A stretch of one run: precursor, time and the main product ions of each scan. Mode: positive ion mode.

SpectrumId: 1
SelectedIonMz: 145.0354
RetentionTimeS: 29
mz_values: [122.0195, 97.0079, 100.1123, 99.0035, 78.9972, 104.0087, 80.9928, 60.9869, 72.0810, 121.9664, 55.0548, 145.0358]
intensity_values: [100, 15, 15, 7, 6, 5, 4, 3, 2, 1, 1, 1]

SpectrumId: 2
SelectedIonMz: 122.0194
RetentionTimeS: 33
mz_values: [122.0195, 79.0181, 56.9652, 88.0233, 97.0078, 70.0127, 78.9972, 99.0035, 60.9869, 61.0076, 80.9927, 104.0087, 67.0401]
intensity_values: [100, 57, 47, 25, 15, 15, 12, 9, 5, 3, 3, 3, 2]

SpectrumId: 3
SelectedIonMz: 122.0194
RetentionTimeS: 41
mz_values: [122.0194, 97.0078, 99.0034, 78.9972, 60.9868, 80.9928, 104.0086, 62.9825]
intensity_values: [100, 25, 14, 10, 4, 4, 4, 1]

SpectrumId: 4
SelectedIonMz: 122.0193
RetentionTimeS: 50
mz_values: [122.0195, 97.0078, 99.0034, 78.9972, 104.0088, 60.9868, 80.9928, 120.0235]
intensity_values: [100, 26, 13, 10, 5, 5, 5, 1]

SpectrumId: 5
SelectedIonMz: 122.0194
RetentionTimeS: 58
mz_values: [122.0195, 97.0078, 99.0035, 78.9972, 104.0087, 60.9869, 80.9928]
intensity_values: [100, 26, 14, 11, 5, 5, 4]

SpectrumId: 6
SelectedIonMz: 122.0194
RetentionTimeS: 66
mz_values: [122.0195, 97.0078, 99.0035, 78.9973, 60.9869, 104.0087, 80.9929]
intensity_values: [100, 25, 13, 10, 5, 4, 4]

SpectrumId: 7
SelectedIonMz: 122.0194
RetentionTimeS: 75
mz_values: [122.0195, 97.0078, 99.0035, 78.9972, 104.0088, 80.9927, 60.9868, 120.0238]
intensity_values: [100, 25, 13, 10, 5, 4, 4, 1]

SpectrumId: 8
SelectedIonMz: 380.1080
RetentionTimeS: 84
mz_values: [282.0787, 289.0683, 98.9756, 158.9970, 201.0522, 85.0289, 120.0260, 173.0750, 97.0285, 69.0338, 89.9130, 55.9529]
intensity_values: [100, 18, 16, 7, 6, 6, 4, 4, 4, 4, 3, 3]

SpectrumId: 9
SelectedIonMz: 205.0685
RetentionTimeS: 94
mz_values: [205.0685, 85.0286, 86.0321, 149.0238, 75.0868, 69.0746]
intensity_values: [100, 25, 11, 8, 4, 4]

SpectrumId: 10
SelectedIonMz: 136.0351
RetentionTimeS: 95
mz_values: [122.0194, 113.0191, 136.0351, 99.0034, 104.0083, 78.9973, 80.9930, 97.0080, 60.9869, 95.0085, 93.0133, 111.0230, 62.9827]
intensity_values: [100, 39, 29, 20, 11, 10, 10, 4, 4, 3, 2, 2, 2]

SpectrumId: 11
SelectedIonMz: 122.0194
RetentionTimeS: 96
mz_values: [122.0195, 97.0078, 78.9973, 60.9869, 99.0036, 104.0086, 80.9931, 84.0161]
intensity_values: [100, 16, 15, 15, 11, 7, 2, 2]

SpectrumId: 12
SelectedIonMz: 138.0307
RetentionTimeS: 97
mz_values: [124.0152, 115.0148, 122.0193, 136.0352, 133.0252, 78.9970, 106.0049, 80.9929, 60.9869, 99.0029, 113.0187, 82.9885, 107.8876]
intensity_values: [100, 48, 12, 10, 5, 4, 4, 4, 4, 3, 3, 3, 2]

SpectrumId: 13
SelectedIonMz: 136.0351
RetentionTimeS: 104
mz_values: [122.0195, 113.0191, 136.0352, 99.0035, 97.0079, 78.9973, 104.0082, 80.9929, 111.0235, 60.9869, 95.0084]
intensity_values: [100, 40, 29, 24, 16, 6, 5, 5, 4, 3, 3]

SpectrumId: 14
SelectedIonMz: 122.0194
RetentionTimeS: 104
mz_values: [122.0195, 97.0079, 78.9971, 99.0034, 60.9869, 104.0087, 80.9929]
intensity_values: [100, 14, 12, 11, 9, 7, 6]

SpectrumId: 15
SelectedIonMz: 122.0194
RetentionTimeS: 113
mz_values: [122.0195, 97.0079, 99.0035, 78.9972, 104.0086, 80.9928, 60.9868, 120.0238]
intensity_values: [100, 25, 13, 10, 5, 5, 4, 1]

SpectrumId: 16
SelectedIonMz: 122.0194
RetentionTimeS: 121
mz_values: [122.0195, 97.0078, 99.0035, 78.9972, 60.9869, 104.0088, 80.9928, 120.0239]
intensity_values: [100, 25, 13, 10, 5, 5, 4, 1]

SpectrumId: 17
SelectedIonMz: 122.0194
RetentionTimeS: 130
mz_values: [122.0195, 97.0078, 99.0034, 78.9972, 60.9868, 104.0086, 80.9927, 120.0239]
intensity_values: [100, 23, 12, 11, 5, 4, 4, 1]

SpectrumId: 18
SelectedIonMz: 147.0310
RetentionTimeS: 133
mz_values: [124.0152, 142.0259, 128.9509, 55.9349, 97.0079, 99.0035, 129.0207, 147.0319, 106.0039, 122.0194, 78.9972, 60.9869, 100.9991, 123.9657, 69.0338, 82.9886]
intensity_values: [100, 15, 13, 7, 7, 4, 3, 3, 3, 3, 3, 2, 2, 2, 2, 1]

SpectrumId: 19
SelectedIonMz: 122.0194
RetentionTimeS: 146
mz_values: [122.0195, 97.0078, 99.0035, 78.9972, 60.9868, 104.0086, 80.9928]
intensity_values: [100, 25, 14, 10, 5, 4, 4]

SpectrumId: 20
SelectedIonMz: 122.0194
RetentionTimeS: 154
mz_values: [122.0195, 97.0078, 99.0035, 78.9972, 80.9928, 60.9868, 104.0088, 120.0242]
intensity_values: [100, 23, 13, 10, 4, 4, 4, 1]

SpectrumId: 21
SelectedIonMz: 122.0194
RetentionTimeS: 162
mz_values: [122.0195, 97.0078, 99.0035, 78.9972, 60.9869, 104.0087, 80.9928]
intensity_values: [100, 25, 13, 11, 5, 5, 4]

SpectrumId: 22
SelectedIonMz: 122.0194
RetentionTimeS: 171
mz_values: [122.0195, 97.0078, 78.9972, 99.0035, 60.9868, 104.0088, 80.9929, 120.0239, 62.9826]
intensity_values: [100, 16, 12, 10, 9, 6, 6, 1, 1]

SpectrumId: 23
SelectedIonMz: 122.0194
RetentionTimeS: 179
mz_values: [122.0195, 97.0078, 99.0035, 78.9972, 104.0087, 60.9868, 80.9928, 120.0237, 79.0178]
intensity_values: [100, 25, 14, 10, 5, 5, 4, 1, 1]

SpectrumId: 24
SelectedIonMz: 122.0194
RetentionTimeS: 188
mz_values: [122.0195, 97.0079, 99.0035, 78.9972, 104.0087, 60.9869, 80.9928, 120.0243]
intensity_values: [100, 26, 13, 9, 5, 4, 3, 1]

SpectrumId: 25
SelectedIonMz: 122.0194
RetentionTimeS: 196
mz_values: [122.0195, 97.0078, 99.0035, 78.9972, 104.0087, 60.9868, 80.9928, 62.9827]
intensity_values: [100, 26, 14, 10, 5, 4, 4, 1]

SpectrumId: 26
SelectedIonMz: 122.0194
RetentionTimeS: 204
mz_values: [122.0195, 97.0078, 99.0035, 78.9972, 104.0087, 60.9868, 80.9928]
intensity_values: [100, 27, 14, 10, 4, 3, 3]

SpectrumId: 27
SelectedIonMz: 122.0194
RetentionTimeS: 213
mz_values: [122.0195, 97.0079, 99.0035, 78.9973, 104.0086, 60.9869, 80.9928]
intensity_values: [100, 26, 12, 10, 5, 4, 4]

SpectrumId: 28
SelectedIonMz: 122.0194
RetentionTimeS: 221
mz_values: [122.0195, 97.0078, 99.0035, 78.9972, 104.0087, 80.9928, 60.9868, 120.0242]
intensity_values: [100, 25, 12, 11, 4, 4, 4, 1]

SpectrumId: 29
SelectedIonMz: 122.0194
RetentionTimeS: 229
mz_values: [122.0195, 97.0079, 99.0035, 78.9972, 104.0089, 60.9869, 80.9927, 120.0240]
intensity_values: [100, 27, 13, 11, 5, 4, 4, 1]

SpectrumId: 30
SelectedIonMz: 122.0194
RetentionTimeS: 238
mz_values: [122.0195, 97.0078, 99.0035, 78.9972, 104.0087, 60.9868, 80.9928, 120.0240]
intensity_values: [100, 26, 13, 9, 5, 4, 4, 1]

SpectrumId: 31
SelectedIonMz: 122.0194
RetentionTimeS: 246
mz_values: [122.0195, 97.0079, 99.0035, 78.9972, 104.0086, 80.9928, 60.9868, 79.0181, 120.0240]
intensity_values: [100, 29, 13, 8, 4, 4, 4, 1, 1]

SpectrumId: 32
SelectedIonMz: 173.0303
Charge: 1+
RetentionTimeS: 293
mz_values: [150.0146, 122.0196, 132.0039, 99.0034, 104.0085, 80.9930, 89.9399, 71.9611, 100.8686]
intensity_values: [100, 68, 32, 27, 9, 6, 5, 4, 4]

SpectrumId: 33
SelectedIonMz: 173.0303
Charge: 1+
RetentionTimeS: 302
mz_values: [150.0145, 122.0195, 99.0035, 132.0038, 104.0088, 80.9927, 56.9653, 97.0079, 99.9997, 126.9987, 125.0237, 108.9881, 149.9809, 100.1119, 55.9349, 78.9973, 148.9775, 109.0051]
intensity_values: [100, 73, 29, 22, 9, 7, 7, 6, 2, 2, 2, 2, 2, 1, 1, 1, 1, 1]

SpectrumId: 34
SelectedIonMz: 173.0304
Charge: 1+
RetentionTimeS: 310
mz_values: [150.0146, 122.0195, 99.0035, 132.0038, 104.0087, 97.0078, 80.9928, 126.9984, 78.9972, 149.9792, 148.9776, 90.9037, 149.9409, 107.9505, 108.9878, 100.1121, 146.9617]
intensity_values: [100, 78, 26, 22, 7, 6, 6, 3, 2, 2, 2, 1, 1, 1, 1, 1, 1]

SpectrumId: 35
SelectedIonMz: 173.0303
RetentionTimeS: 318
mz_values: [150.0145, 122.0195, 99.0036, 132.0037, 104.0088, 97.0080, 80.9931, 126.9985, 107.9507, 149.9797, 173.0302, 108.9877, 149.9405, 148.9774, 100.1121, 78.9972, 60.9868, 125.9610]
intensity_values: [100, 85, 31, 24, 7, 7, 5, 3, 2, 2, 2, 2, 2, 2, 1, 1, 1, 1]

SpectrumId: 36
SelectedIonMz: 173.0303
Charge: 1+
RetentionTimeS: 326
mz_values: [150.0144, 122.0195, 99.0034, 132.0038, 80.9929, 104.0088, 97.0077, 100.1124, 149.9405, 78.9972, 148.9769, 126.9983, 149.9799, 125.9619, 173.0305, 149.9618, 72.9371, 55.9348]
intensity_values: [100, 78, 30, 22, 6, 6, 6, 3, 2, 1, 1, 1, 1, 1, 1, 1, 1, 1]

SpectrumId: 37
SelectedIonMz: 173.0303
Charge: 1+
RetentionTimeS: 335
mz_values: [150.0145, 122.0195, 99.0035, 132.0038, 104.0088, 97.0078, 80.9930, 126.9983, 149.9796, 108.9880, 173.0308, 100.1123, 148.9775, 131.9680, 128.1437, 72.9374, 90.9037, 78.9973]
intensity_values: [100, 76, 33, 24, 7, 6, 5, 4, 4, 2, 2, 2, 1, 1, 1, 1, 1, 1]

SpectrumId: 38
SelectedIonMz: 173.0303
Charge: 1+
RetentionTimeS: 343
mz_values: [150.0144, 122.0195, 99.0034, 132.0038, 104.0087, 80.9928, 97.0079, 78.9973, 126.9982, 149.9794, 173.0303, 100.1122, 149.9409, 108.9879, 62.9826, 148.9767, 60.9869]
intensity_values: [100, 74, 28, 22, 8, 7, 4, 3, 2, 2, 1, 1, 1, 1, 1, 1, 1]

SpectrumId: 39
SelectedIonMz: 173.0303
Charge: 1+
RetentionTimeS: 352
mz_values: [150.0144, 122.0195, 99.0035, 132.0038, 104.0084, 80.9928, 97.0078, 149.9791, 78.9971, 60.9867, 100.1121, 107.9506, 125.9618, 126.9982, 148.9773, 173.0298, 108.9881, 90.9033]
intensity_values: [100, 74, 27, 25, 6, 6, 5, 5, 2, 2, 2, 2, 2, 1, 1, 1, 1, 1]

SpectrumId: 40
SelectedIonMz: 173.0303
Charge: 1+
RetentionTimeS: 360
mz_values: [150.0145, 122.0195, 99.0035, 132.0038, 97.0078, 80.9928, 104.0086, 148.9774, 126.9983, 100.1123, 78.9973, 173.0304, 149.9784, 125.9612, 107.9507, 62.9829]
intensity_values: [100, 76, 30, 22, 6, 6, 6, 3, 3, 3, 1, 1, 1, 1, 1, 1]

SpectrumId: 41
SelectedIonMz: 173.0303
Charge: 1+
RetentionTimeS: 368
mz_values: [150.0145, 122.0195, 99.0035, 132.0038, 97.0078, 104.0088, 80.9930, 126.9987, 173.0304, 78.9971, 149.9798, 149.9615, 148.9776, 130.9666, 60.9869]
intensity_values: [100, 79, 28, 21, 6, 6, 6, 5, 3, 3, 1, 1, 1, 1, 1]

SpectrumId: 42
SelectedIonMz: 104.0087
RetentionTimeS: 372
mz_values: [60.9581, 81.0145, 97.0079, 72.0094, 99.0035, 90.0198, 78.9972, 58.0655]
intensity_values: [100, 61, 47, 16, 15, 8, 6, 4]

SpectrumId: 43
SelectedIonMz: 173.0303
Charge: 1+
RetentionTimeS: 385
mz_values: [150.0144, 122.0195, 99.0035, 132.0038, 104.0090, 97.0080, 80.9928, 126.9984, 78.9971, 173.0310, 100.1120, 148.9771, 108.9878, 149.9792, 125.9613, 60.9868, 107.9505]
intensity_values: [100, 81, 30, 23, 7, 6, 6, 4, 4, 3, 2, 2, 2, 1, 1, 1, 1]

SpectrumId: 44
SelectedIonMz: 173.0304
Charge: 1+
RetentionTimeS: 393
mz_values: [150.0145, 122.0195, 99.0035, 132.0037, 97.0078, 104.0088, 80.9927, 173.0305, 126.9985, 148.9775, 100.1124, 78.9974, 145.0356]
intensity_values: [100, 71, 28, 23, 7, 7, 6, 4, 4, 3, 3, 2, 1]

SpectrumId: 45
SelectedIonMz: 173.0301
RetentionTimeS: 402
mz_values: [150.0144, 122.0194, 99.0035, 132.0037, 97.0078, 104.0090, 80.9930, 78.9972, 126.9986, 100.1125, 173.0303, 149.9611]
intensity_values: [100, 73, 29, 21, 7, 6, 5, 3, 3, 2, 1, 1]

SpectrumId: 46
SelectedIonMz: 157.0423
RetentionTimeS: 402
mz_values: [120.0767, 157.0426, 119.0688, 92.0578, 56.9651, 65.9140, 133.0208, 73.9834, 53.9926, 105.0234]
intensity_values: [100, 91, 49, 5, 3, 2, 2, 2, 2, 2]

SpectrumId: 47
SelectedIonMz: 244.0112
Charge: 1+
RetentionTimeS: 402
mz_values: [244.0116, 157.0422, 203.0475, 156.0392, 120.0762, 172.8262, 202.0449, 89.9836]
intensity_values: [100, 33, 19, 8, 6, 6, 6, 5]

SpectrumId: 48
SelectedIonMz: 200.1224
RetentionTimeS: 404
mz_values: [154.0420, 119.0731, 118.0654, 183.0209, 165.0109, 137.0155, 141.0106, 91.0545]
intensity_values: [100, 27, 12, 5, 3, 3, 3, 2]

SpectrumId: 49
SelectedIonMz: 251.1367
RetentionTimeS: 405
mz_values: [251.1369, 204.9583, 84.9598, 189.1953, 122.0665, 116.9948]
intensity_values: [100, 17, 11, 5, 5, 4]

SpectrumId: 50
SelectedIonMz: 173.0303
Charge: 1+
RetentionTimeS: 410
mz_values: [150.0145, 122.0195, 99.0035, 132.0038, 104.0087, 97.0078, 80.9927, 126.9984, 78.9972, 173.0306, 148.9767, 108.9876, 100.1121, 128.9511, 62.9827]
intensity_values: [100, 73, 24, 22, 6, 6, 5, 4, 3, 3, 1, 1, 1, 1, 1]

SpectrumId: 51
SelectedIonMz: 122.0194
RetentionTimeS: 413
mz_values: [122.0195, 79.0181, 97.0079, 56.9653, 99.0036, 88.0234, 78.9972, 70.0128, 80.9930, 104.0089, 60.9869, 61.0077, 120.0240, 84.9600, 97.0286, 88.9931]
intensity_values: [100, 33, 28, 20, 15, 12, 8, 7, 3, 3, 2, 1, 1, 1, 1, 1]

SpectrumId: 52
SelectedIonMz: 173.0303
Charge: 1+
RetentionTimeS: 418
mz_values: [150.0145, 122.0195, 99.0035, 132.0038, 104.0087, 80.9927, 97.0079, 126.9984, 78.9971, 173.0301, 100.1121, 148.9769]
intensity_values: [100, 79, 30, 21, 7, 7, 6, 4, 3, 3, 3, 1]

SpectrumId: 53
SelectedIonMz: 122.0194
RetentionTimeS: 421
mz_values: [122.0195, 79.0180, 56.9653, 97.0078, 88.0232, 60.9869, 78.9972, 70.0128, 99.0034, 80.9929, 104.0090]
intensity_values: [100, 34, 23, 21, 17, 15, 13, 6, 6, 4, 3]

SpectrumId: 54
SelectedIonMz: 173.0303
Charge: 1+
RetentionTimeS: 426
mz_values: [150.0145, 122.0195, 99.0035, 132.0039, 104.0088, 97.0080, 80.9929, 126.9985, 78.9974, 173.0305, 108.9883, 100.1121, 60.9868, 149.9409]
intensity_values: [100, 79, 28, 22, 7, 6, 5, 3, 3, 3, 3, 1, 1, 1]

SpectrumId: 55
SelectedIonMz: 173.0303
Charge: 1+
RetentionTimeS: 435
mz_values: [150.0145, 122.0195, 99.0035, 132.0037, 97.0079, 80.9928, 104.0088, 173.0300, 126.9982, 78.9972, 100.1124, 108.9879, 149.9788, 107.9507, 62.9826]
intensity_values: [100, 74, 29, 24, 6, 6, 5, 4, 3, 2, 2, 1, 1, 1, 1]

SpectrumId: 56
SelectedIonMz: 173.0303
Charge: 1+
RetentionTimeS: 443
mz_values: [150.0144, 122.0195, 99.0035, 132.0037, 104.0086, 80.9927, 97.0076, 126.9981, 78.9972, 173.0303, 108.9878, 100.1121, 60.9869, 148.9772]
intensity_values: [100, 81, 30, 22, 7, 5, 5, 3, 2, 2, 1, 1, 1, 1]

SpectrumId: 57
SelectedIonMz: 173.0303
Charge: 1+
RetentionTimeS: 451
mz_values: [150.0144, 122.0195, 99.0035, 132.0037, 104.0087, 97.0079, 80.9929, 126.9984, 173.0306, 100.1123, 78.9972, 108.9878]
intensity_values: [100, 76, 28, 19, 6, 6, 6, 3, 2, 2, 1, 1]

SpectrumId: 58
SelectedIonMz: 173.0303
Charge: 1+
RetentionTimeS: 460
mz_values: [150.0145, 122.0195, 99.0035, 132.0037, 97.0079, 104.0087, 80.9930, 126.9985, 108.9880, 173.0305, 149.9803, 100.1123, 148.9767, 78.9972, 149.9403, 90.9033, 145.0359]
intensity_values: [100, 76, 28, 22, 7, 6, 4, 4, 2, 1, 1, 1, 1, 1, 1, 1, 1]

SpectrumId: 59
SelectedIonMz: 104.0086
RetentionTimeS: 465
mz_values: [60.9581, 81.0145, 97.0077, 90.0197, 72.0093, 99.0035, 78.9972, 58.0656, 60.0811]
intensity_values: [100, 60, 37, 29, 22, 14, 6, 5, 4]

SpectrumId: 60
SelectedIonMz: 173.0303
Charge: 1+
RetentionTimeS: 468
mz_values: [150.0144, 122.0194, 99.0035, 132.0038, 97.0077, 104.0086, 80.9929, 126.9983, 78.9971, 107.9508, 173.0299, 108.9878]
intensity_values: [100, 73, 29, 24, 6, 5, 5, 4, 3, 1, 1, 1]

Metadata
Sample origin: Eurotium cristatum
Study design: Solid-state fermentation of Fuzhuan brick tea with Eurotium cristatum was followed over several days under different temperatures and moisture contents. The design compares fermentation time, temperature and initial moisture, with blanks, media controls and QC runs.
Study: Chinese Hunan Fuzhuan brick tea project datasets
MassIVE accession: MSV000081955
